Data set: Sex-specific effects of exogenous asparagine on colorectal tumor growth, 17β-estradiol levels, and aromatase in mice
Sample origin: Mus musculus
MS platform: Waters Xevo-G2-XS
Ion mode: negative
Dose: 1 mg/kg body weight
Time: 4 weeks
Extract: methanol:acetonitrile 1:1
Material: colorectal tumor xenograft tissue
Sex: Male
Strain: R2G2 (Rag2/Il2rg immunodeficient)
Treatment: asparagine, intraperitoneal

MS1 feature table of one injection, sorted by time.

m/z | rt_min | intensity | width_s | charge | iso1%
842.586 | 3.14 | 1.5e3 | 11 | - | -
901.544 | 3.14 | 1.2e3 | 6 | 1 | 60
897.485 | 3.14 | 1.1e3 | 2 | - | -
973.626 | 3.15 | 4.2e3 | 3 | 1 | 51
283.263 | 3.15 | 4.0e3 | 5 | - | -
180.032 | 3.15 | 1.2e3 | 4 | - | -
971.610 | 3.15 | 1.3e3 | 3 | 1 | 55
899.517 | 3.15 | 1.3e3 | 3 | - | -
981.591 | 3.15 | 1.1e3 | 3 | - | -
779.466 | 3.15 | 8.6e2 | 3 | - | -
281.247 | 3.16 | 6.0e3 | 4 | - | -
960.612 | 3.16 | 1.4e3 | 2 | 1 | 83
802.554 | 3.16 | 9.6e2 | 21 | 1 | 48
957.598 | 3.16 | 1.9e3 | 3 | 1 | 63
979.571 | 3.16 | 9.1e2 | 3 | - | -
875.523 | 3.16 | 8.9e2 | 5 | - | -
536.251 | 3.16 | 8.2e2 | 3 | - | -
325.086 | 3.17 | 1.1e3 | 7 | - | -
560.288 | 3.17 | 7.7e2 | 3 | - | -
843.591 | 3.17 | 7.3e2 | 7 | - | -
298.066 | 3.17 | 1.1e3 | 8 | - | -
802.546 | 3.17 | 9.2e2 | 7 | - | -
460.326 | 3.17 | 7.4e2 | 3 | - | -
871.479 | 3.17 | 7.3e2 | 3 | 1 | 51
526.347 | 3.18 | 6.5e3 | 2 | 1 | 32
271.226 | 3.18 | 2.1e3 | 3 | - | -
217.002 | 3.18 | 1.5e3 | 12 | - | -
955.577 | 3.18 | 1.0e3 | 3 | - | -
163.059 | 3.19 | 1.3e3 | 5 | - | -
360.158 | 3.19 | 7.6e2 | 5 | - | -
512.298 | 3.19 | 3.7e3 | 3 | 1 | 29
369.228 | 3.19 | 1.8e3 | 4 | 1 | 31
528.311 | 3.19 | 1.0e3 | 2 | - | -
289.103 | 3.19 | 9.2e2 | 3 | - | -
161.007 | 3.20 | 1.2e3 | 5 | - | -
929.563 | 3.20 | 7.6e2 | 3 | 1 | 54
216.999 | 3.20 | 1.8e3 | 3 | - | -
173.007 | 3.20 | 1.3e3 | 14 | - | -
844.601 | 3.20 | 1.1e3 | 19 | - | -
877.541 | 3.20 | 9.7e2 | 5 | - | -
